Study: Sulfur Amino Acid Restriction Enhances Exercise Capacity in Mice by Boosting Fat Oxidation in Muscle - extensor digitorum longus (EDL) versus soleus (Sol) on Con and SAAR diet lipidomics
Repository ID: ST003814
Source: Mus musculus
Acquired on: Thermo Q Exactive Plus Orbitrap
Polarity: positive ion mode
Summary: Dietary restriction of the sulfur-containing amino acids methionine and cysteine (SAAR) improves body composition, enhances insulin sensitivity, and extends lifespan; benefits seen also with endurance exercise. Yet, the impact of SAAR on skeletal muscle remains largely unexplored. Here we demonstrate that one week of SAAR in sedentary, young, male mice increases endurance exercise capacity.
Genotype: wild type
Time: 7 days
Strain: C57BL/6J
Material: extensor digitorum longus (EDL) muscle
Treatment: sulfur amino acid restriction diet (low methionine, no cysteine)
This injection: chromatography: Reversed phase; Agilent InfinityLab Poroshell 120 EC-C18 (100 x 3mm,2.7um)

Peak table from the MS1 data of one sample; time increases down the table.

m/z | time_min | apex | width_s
311.222 | 7.30 | 1.0e5 | 78
307.227 | 7.30 | 9.3e4 | 39
836.594 | 7.30 | 8.4e4 | 7
313.216 | 7.30 | 7.6e4 | 14
588.411 | 7.30 | 6.1e4 | 97
500.395 | 7.30 | 6.0e4 | 76
525.035 | 7.30 | 5.9e4 | 7
688.521 | 7.30 | 5.6e4 | 6
462.343 | 7.30 | 5.3e4 | 48
433.332 | 7.30 | 5.1e4 | 6
514.395 | 7.32 | 2.9e5 | 12
680.425 | 7.32 | 2.7e5 | 10
251.201 | 7.32 | 2.5e5 | 74
272.295 | 7.32 | 2.3e5 | 19
756.521 | 7.32 | 2.1e5 | 16
600.468 | 7.32 | 2.1e5 | 10
724.451 | 7.32 | 1.8e5 | 10
734.508 | 7.32 | 1.6e5 | 13
350.305 | 7.32 | 1.3e5 | 36
474.321 | 7.32 | 1.1e5 | 13
540.411 | 7.32 | 1.0e5 | 14
644.495 | 7.32 | 1.0e5 | 12
792.569 | 7.32 | 9.6e4 | 10
313.321 | 7.32 | 7.4e4 | 9
439.188 | 7.32 | 7.4e4 | 12
380.300 | 7.32 | 5.1e4 | 14
556.442 | 7.34 | 2.8e5 | 12
341.175 | 7.34 | 2.5e5 | 14
636.399 | 7.34 | 2.4e5 | 12
454.236 | 7.34 | 1.6e5 | 13
384.311 | 7.34 | 1.3e5 | 60
774.557 | 7.34 | 1.3e5 | 12
310.201 | 7.34 | 1.1e5 | 12
289.216 | 7.34 | 1.0e5 | 91
383.222 | 7.34 | 9.2e4 | 10
766.495 | 7.34 | 8.6e4 | 9
293.247 | 7.34 | 8.4e4 | 23
401.232 | 7.34 | 7.7e4 | 13
355.153 | 7.34 | 7.5e4 | 10
501.393 | 7.34 | 7.0e4 | 19
367.284 | 7.34 | 5.7e4 | 60
632.437 | 7.34 | 4.4e4 | 32
470.369 | 7.37 | 3.1e5 | 13
265.180 | 7.37 | 2.7e5 | 16
548.346 | 7.37 | 2.1e5 | 14
321.242 | 7.37 | 2.1e5 | 16
261.185 | 7.37 | 1.9e5 | 14
592.373 | 7.37 | 1.9e5 | 10
537.915 | 7.37 | 1.6e5 | 63
748.542 | 7.37 | 1.6e5 | 12
722.469 | 7.37 | 1.6e5 | 12
878.083 | 7.37 | 1.6e5 | 13
594.974 | 7.37 | 1.4e5 | 19
712.495 | 7.37 | 1.3e5 | 16
626.391 | 7.37 | 1.0e5 | 10
452.322 | 7.37 | 9.9e4 | 14
665.309 | 7.37 | 8.7e4 | 9
424.342 | 7.37 | 8.0e4 | 10
394.331 | 7.37 | 7.3e4 | 6
657.994 | 7.37 | 6.3e4 | 32
530.348 | 7.37 | 6.1e4 | 9
437.209 | 7.37 | 5.4e4 | 9
476.300 | 7.37 | 5.4e4 | 7
353.269 | 7.37 | 4.9e4 | 58
569.906 | 7.37 | 4.9e4 | 13
356.279 | 7.37 | 4.8e4 | 16
542.406 | 7.37 | 4.8e4 | 62
494.311 | 7.37 | 4.7e4 | 7
680.480 | 7.37 | 4.1e4 | 19
704.516 | 7.39 | 2.6e5 | 12
436.342 | 7.39 | 2.6e5 | 14
595.942 | 7.39 | 2.1e5 | 77
410.326 | 7.39 | 1.8e5 | 13
355.215 | 7.39 | 1.8e5 | 10
335.165 | 7.39 | 1.8e5 | 14
359.219 | 7.39 | 1.8e5 | 17
275.258 | 7.39 | 1.8e5 | 10
382.295 | 7.39 | 1.4e5 | 16
277.216 | 7.39 | 1.1e5 | 75
690.481 | 7.39 | 1.0e5 | 19
621.436 | 7.39 | 1.0e5 | 12
429.319 | 7.39 | 9.1e4 | 10
426.321 | 7.39 | 8.1e4 | 88
339.252 | 7.39 | 7.3e4 | 38
407.337 | 7.39 | 7.0e4 | 10
486.379 | 7.39 | 6.9e4 | 85
292.284 | 7.39 | 6.6e4 | 9
473.377 | 7.39 | 6.2e4 | 29
545.420 | 7.39 | 5.9e4 | 7
473.345 | 7.39 | 5.7e4 | 6
605.441 | 7.39 | 5.2e4 | 6
333.206 | 7.39 | 5.2e4 | 68
364.285 | 7.39 | 5.0e4 | 51
459.362 | 7.39 | 4.8e4 | 17
327.253 | 7.39 | 4.8e4 | 16
444.368 | 7.39 | 4.0e4 | 14
426.342 | 7.42 | 2.9e5 | 13
357.147 | 7.42 | 2.5e5 | 16
421.223 | 7.42 | 1.7e5 | 10
355.284 | 7.42 | 1.6e5 | 12
365.290 | 7.42 | 1.5e5 | 20
678.442 | 7.42 | 1.2e5 | 10
582.365 | 7.42 | 1.2e5 | 10
465.249 | 7.42 | 1.2e5 | 10
454.389 | 7.42 | 1.0e5 | 14
428.373 | 7.42 | 9.9e4 | 13
577.410 | 7.42 | 9.6e4 | 10
462.353 | 7.42 | 9.5e4 | 9
503.388 | 7.42 | 8.3e4 | 20
668.469 | 7.42 | 7.9e4 | 14
538.338 | 7.42 | 7.8e4 | 7
438.358 | 7.42 | 7.6e4 | 29
796.542 | 7.42 | 7.0e4 | 9
517.404 | 7.42 | 6.4e4 | 26
443.205 | 7.42 | 5.8e4 | 9
462.415 | 7.42 | 5.1e4 | 6
382.316 | 7.44 | 3.1e5 | 20
341.109 | 7.44 | 2.7e5 | 9
298.082 | 7.44 | 2.6e5 | 9
467.205 | 7.44 | 2.3e5 | 12
309.205 | 7.44 | 1.3e5 | 19
752.515 | 7.44 | 1.3e5 | 10
338.074 | 7.44 | 1.1e5 | 7
646.455 | 7.44 | 9.4e4 | 16
311.116 | 7.44 | 8.9e4 | 10
282.050 | 7.44 | 7.0e4 | 6
716.380 | 7.44 | 6.9e4 | 9
387.271 | 7.44 | 6.2e4 | 19
309.242 | 7.44 | 6.1e4 | 42
572.416 | 7.44 | 4.9e4 | 49
329.175 | 7.44 | 4.5e4 | 12
300.061 | 7.46 | 1.8e5 | 9
598.453 | 7.46 | 1.4e5 | 13
294.206 | 7.46 | 1.3e5 | 7
301.058 | 7.46 | 1.1e5 | 7
593.906 | 7.46 | 9.3e4 | 35
634.416 | 7.46 | 8.7e4 | 14
438.343 | 7.46 | 7.9e4 | 16
832.599 | 7.46 | 7.6e4 | 10
450.204 | 7.46 | 6.4e4 | 10
602.428 | 7.46 | 5.8e4 | 25
267.159 | 7.46 | 3.8e4 | 25
708.489 | 7.49 | 2.2e5 | 10
461.245 | 7.49 | 1.0e5 | 12
354.264 | 7.49 | 9.7e4 | 12
418.280 | 7.49 | 8.5e4 | 154
358.295 | 7.49 | 6.2e4 | 29
294.243 | 7.49 | 5.2e4 | 19
624.442 | 7.49 | 4.6e4 | 10
526.411 | 7.49 | 4.2e4 | 36
318.300 | 7.51 | 1.5e5 | 12
491.374 | 7.51 | 1.4e5 | 12
725.366 | 7.51 | 1.4e5 | 10
315.156 | 7.51 | 1.1e5 | 10
515.551 | 7.51 | 9.9e4 | 6
280.261 | 7.51 | 9.2e4 | 10
323.258 | 7.51 | 6.4e4 | 58
380.279 | 7.51 | 5.4e4 | 7
703.384 | 7.51 | 5.1e4 | 6
301.180 | 7.51 | 5.1e4 | 13
313.180 | 7.51 | 4.6e4 | 13
516.390 | 7.51 | 4.1e4 | 19
534.379 | 7.54 | 1.9e5 | 12
344.316 | 7.54 | 1.2e5 | 13
392.279 | 7.54 | 1.0e5 | 7
285.185 | 7.54 | 8.7e4 | 36
878.119 | 7.54 | 7.8e4 | 9
366.264 | 7.54 | 7.7e4 | 7
275.164 | 7.54 | 7.6e4 | 12
420.246 | 7.54 | 7.6e4 | 13
267.174 | 7.54 | 6.0e4 | 9
543.343 | 7.54 | 5.3e4 | 6
349.274 | 7.54 | 4.5e4 | 60
664.463 | 7.56 | 2.5e5 | 12
321.263 | 7.56 | 1.5e5 | 12
327.078 | 7.56 | 1.0e5 | 12
386.381 | 7.56 | 9.7e4 | 172
326.305 | 7.56 | 8.9e4 | 17
279.195 | 7.56 | 7.2e4 | 20
806.585 | 7.56 | 6.5e4 | 6
498.415 | 7.56 | 6.4e4 | 26
445.313 | 7.56 | 5.9e4 | 19
606.407 | 7.56 | 4.9e4 | 6
606.387 | 7.56 | 4.2e4 | 15
327.253 | 7.56 | 3.6e4 | 19
416.337 | 7.58 | 2.1e5 | 10
424.212 | 7.58 | 1.8e5 | 15
459.266 | 7.58 | 1.1e5 | 12
310.235 | 7.58 | 9.3e4 | 10
776.437 | 7.58 | 7.4e4 | 7
526.432 | 7.58 | 5.1e4 | 10
445.204 | 7.58 | 4.8e4 | 12
702.364 | 7.58 | 4.6e4 | 6
512.431 | 7.58 | 4.5e4 | 17
494.290 | 7.61 | 2.8e5 | 10
620.437 | 7.61 | 2.5e5 | 10
291.195 | 7.61 | 2.4e5 | 13
448.240 | 7.61 | 2.1e5 | 13
349.135 | 7.61 | 1.8e5 | 13
762.557 | 7.61 | 1.4e5 | 10
502.236 | 7.61 | 1.3e5 | 12
898.610 | 7.61 | 1.0e5 | 10
656.495 | 7.61 | 1.0e5 | 12
314.342 | 7.61 | 9.2e4 | 9
522.321 | 7.61 | 7.7e4 | 10
267.232 | 7.61 | 6.3e4 | 78
702.500 | 7.61 | 6.0e4 | 9
506.289 | 7.61 | 5.9e4 | 12
325.274 | 7.61 | 5.5e4 | 26
487.188 | 7.61 | 5.3e4 | 7
487.393 | 7.61 | 4.8e4 | 25
408.208 | 7.61 | 4.6e4 | 6
520.395 | 7.63 | 1.5e5 | 10
371.117 | 7.63 | 1.5e5 | 13
331.188 | 7.63 | 7.6e4 | 13
402.227 | 7.63 | 7.6e4 | 13
452.243 | 7.63 | 7.2e4 | 13
806.448 | 7.63 | 6.0e4 | 7
433.342 | 7.63 | 5.7e4 | 7
429.167 | 7.63 | 5.5e4 | 10
600.432 | 7.63 | 4.7e4 | 7
438.379 | 7.63 | 4.5e4 | 12
365.268 | 7.63 | 3.9e4 | 20
534.328 | 7.63 | 3.8e4 | 12
371.163 | 7.66 | 2.7e5 | 15
576.411 | 7.66 | 2.4e5 | 12
349.181 | 7.66 | 2.0e5 | 15
718.531 | 7.66 | 1.8e5 | 10
854.584 | 7.66 | 1.7e5 | 10
337.274 | 7.66 | 1.4e5 | 15
283.227 | 7.66 | 9.4e4 | 63
300.289 | 7.66 | 9.3e4 | 12
330.336 | 7.66 | 7.7e4 | 7
496.385 | 7.66 | 7.7e4 | 12
286.274 | 7.66 | 5.8e4 | 40
387.322 | 7.66 | 5.1e4 | 7
700.635 | 7.66 | 3.9e4 | 6
268.263 | 7.68 | 2.9e5 | 10
365.136 | 7.68 | 2.4e5 | 10
393.309 | 7.68 | 1.8e5 | 10
373.306 | 7.68 | 1.1e5 | 10
658.474 | 7.68 | 8.2e4 | 12
490.280 | 7.68 | 6.8e4 | 12
388.212 | 7.68 | 6.8e4 | 9
265.180 | 7.68 | 5.0e4 | 100
510.262 | 7.68 | 4.6e4 | 6
430.259 | 7.68 | 4.6e4 | 9
299.258 | 7.68 | 4.2e4 | 19
556.406 | 7.68 | 3.9e4 | 10
646.380 | 7.68 | 3.7e4 | 43
251.237 | 7.68 | 3.5e4 | 10
551.895 | 7.68 | 3.4e4 | 9
674.505 | 7.70 | 2.6e5 | 10
317.211 | 7.70 | 2.4e5 | 20
442.258 | 7.70 | 1.6e5 | 9
416.243 | 7.70 | 9.5e4 | 9
768.411 | 7.70 | 9.1e4 | 10
311.258 | 7.70 | 6.6e4 | 73
286.237 | 7.70 | 5.4e4 | 13
501.408 | 7.70 | 4.2e4 | 23
503.356 | 7.70 | 3.8e4 | 6
283.206 | 7.70 | 3.6e4 | 7
532.385 | 7.73 | 2.3e5 | 12
549.416 | 7.73 | 1.5e5 | 10
614.448 | 7.73 | 1.0e5 | 10
291.232 | 7.73 | 1.0e5 | 15
386.326 | 7.73 | 9.6e4 | 15
286.310 | 7.73 | 8.1e4 | 13
714.536 | 7.73 | 7.8e4 | 10
395.182 | 7.73 | 4.2e4 | 10
329.153 | 7.73 | 4.1e4 | 7
282.279 | 7.75 | 2.8e5 | 12
302.269 | 7.75 | 2.5e5 | 15
366.300 | 7.75 | 1.2e5 | 60
390.227 | 7.75 | 9.5e4 | 16
322.272 | 7.75 | 4.4e4 | 10
628.363 | 7.78 | 1.9e5 | 12
296.258 | 7.78 | 1.7e5 | 18
379.305 | 7.78 | 1.3e5 | 12
332.316 | 7.78 | 7.9e4 | 25
270.315 | 7.78 | 6.6e4 | 10
401.287 | 7.78 | 6.5e4 | 12
864.626 | 7.78 | 5.7e4 | 9
439.389 | 7.78 | 5.0e4 | 34
648.432 | 7.78 | 3.7e4 | 12
442.353 | 7.80 | 2.8e5 | 10
608.395 | 7.80 | 2.6e5 | 10
303.232 | 7.80 | 2.2e5 | 43
488.358 | 7.80 | 2.1e5 | 12
578.437 | 7.80 | 1.4e5 | 12
554.348 | 7.80 | 1.3e5 | 9
412.378 | 7.80 | 1.2e5 | 10
570.422 | 7.80 | 1.1e5 | 18
553.895 | 7.80 | 6.7e4 | 77
256.300 | 7.80 | 6.5e4 | 10
330.300 | 7.80 | 5.3e4 | 18
602.352 | 7.80 | 4.4e4 | 32
384.347 | 7.80 | 4.2e4 | 7
395.363 | 7.80 | 4.0e4 | 9
263.230 | 7.80 | 3.6e4 | 93
486.306 | 7.80 | 2.9e4 | 12
339.289 | 7.83 | 2.9e5 | 10
820.599 | 7.83 | 9.7e4 | 12
321.279 | 7.83 | 8.9e4 | 13
554.426 | 7.83 | 8.9e4 | 12
426.394 | 7.83 | 8.1e4 | 13
341.352 | 7.83 | 7.7e4 | 9
370.331 | 7.83 | 7.5e4 | 31
296.222 | 7.83 | 6.2e4 | 9
604.406 | 7.83 | 5.8e4 | 19
299.163 | 7.83 | 4.6e4 | 16
341.208 | 7.83 | 3.7e4 | 9
372.347 | 7.85 | 3.0e5 | 16
354.336 | 7.85 | 2.3e5 | 15
394.329 | 7.85 | 2.0e5 | 16
313.216 | 7.85 | 9.4e4 | 9
526.395 | 7.85 | 9.0e4 | 18
336.326 | 7.85 | 8.7e4 | 10
471.452 | 7.85 | 7.7e4 | 13
540.447 | 7.85 | 7.6e4 | 13
582.379 | 7.85 | 6.8e4 | 16
664.430 | 7.85 | 6.3e4 | 9
620.404 | 7.85 | 5.6e4 | 10
446.324 | 7.85 | 5.6e4 | 7
584.473 | 7.85 | 4.9e4 | 10
392.314 | 7.85 | 4.7e4 | 10
351.289 | 7.85 | 4.2e4 | 51
419.315 | 7.85 | 3.7e4 | 21
594.945 | 7.85 | 3.6e4 | 12
398.363 | 7.85 | 3.5e4 | 19
824.391 | 7.85 | 3.2e4 | 10
298.082 | 7.88 | 3.1e5 | 9
399.250 | 7.88 | 3.1e5 | 10
335.279 | 7.88 | 3.0e5 | 12
281.051 | 7.88 | 2.9e5 | 9
488.217 | 7.88 | 2.6e5 | 9
472.341 | 7.88 | 2.0e5 | 10
776.573 | 7.88 | 2.0e5 | 13
341.109 | 7.88 | 1.9e5 | 9
329.211 | 7.88 | 1.7e5 | 12
355.070 | 7.88 | 1.5e5 | 9
300.061 | 7.88 | 1.4e5 | 9
444.332 | 7.88 | 1.4e5 | 13
496.421 | 7.88 | 1.2e5 | 10
352.306 | 7.88 | 1.2e5 | 12
448.342 | 7.88 | 9.9e4 | 9
301.058 | 7.88 | 9.9e4 | 6
486.355 | 7.88 | 9.1e4 | 9
494.324 | 7.88 | 7.6e4 | 9
357.261 | 7.88 | 7.3e4 | 9
340.285 | 7.88 | 7.3e4 | 39
255.232 | 7.88 | 6.1e4 | 70
594.399 | 7.88 | 5.9e4 | 7
462.285 | 7.88 | 5.9e4 | 7
282.050 | 7.88 | 5.8e4 | 7
434.384 | 7.88 | 4.7e4 | 10
772.578 | 7.88 | 4.5e4 | 6
280.235 | 7.88 | 4.4e4 | 41
318.264 | 7.88 | 4.1e4 | 153
369.347 | 7.88 | 4.1e4 | 13
374.290 | 7.88 | 3.8e4 | 13
819.738 | 7.88 | 3.5e4 | 10
532.351 | 7.90 | 1.8e5 | 10
363.196 | 7.90 | 1.7e5 | 15
408.368 | 7.90 | 1.3e5 | 12
360.362 | 7.90 | 1.1e5 | 10
452.394 | 7.90 | 1.0e5 | 13
358.241 | 7.90 | 1.0e5 | 13
261.221 | 7.90 | 5.6e4 | 120
303.289 | 7.90 | 4.8e4 | 7
531.419 | 7.90 | 4.0e4 | 22
333.279 | 7.90 | 3.9e4 | 31
465.405 | 7.90 | 3.4e4 | 10
284.295 | 7.90 | 3.3e4 | 12
385.178 | 7.92 | 2.0e5 | 15
488.325 | 7.92 | 2.0e5 | 10
540.332 | 7.92 | 1.8e5 | 13
361.222 | 7.92 | 1.7e5 | 10
434.311 | 7.92 | 1.3e5 | 13
607.458 | 7.92 | 1.2e5 | 10
383.204 | 7.92 | 1.1e5 | 10
495.274 | 7.92 | 1.1e5 | 12
347.315 | 7.92 | 1.1e5 | 10
364.342 | 7.92 | 1.0e5 | 12
568.363 | 7.92 | 9.9e4 | 13
482.369 | 7.92 | 7.0e4 | 16
553.494 | 7.92 | 6.2e4 | 7
448.327 | 7.92 | 5.9e4 | 9
391.342 | 7.92 | 5.5e4 | 7
313.274 | 7.95 | 3.0e5 | 42
412.248 | 7.95 | 2.5e5 | 9
313.143 | 7.95 | 1.3e5 | 9
338.266 | 7.95 | 8.3e4 | 10
273.185 | 7.95 | 7.5e4 | 16
298.274 | 7.95 | 7.0e4 | 24
373.350 | 7.95 | 6.4e4 | 13
922.668 | 7.95 | 4.5e4 | 19
577.327 | 7.95 | 3.8e4 | 6
403.247 | 7.95 | 3.6e4 | 13
285.242 | 7.95 | 3.1e4 | 22
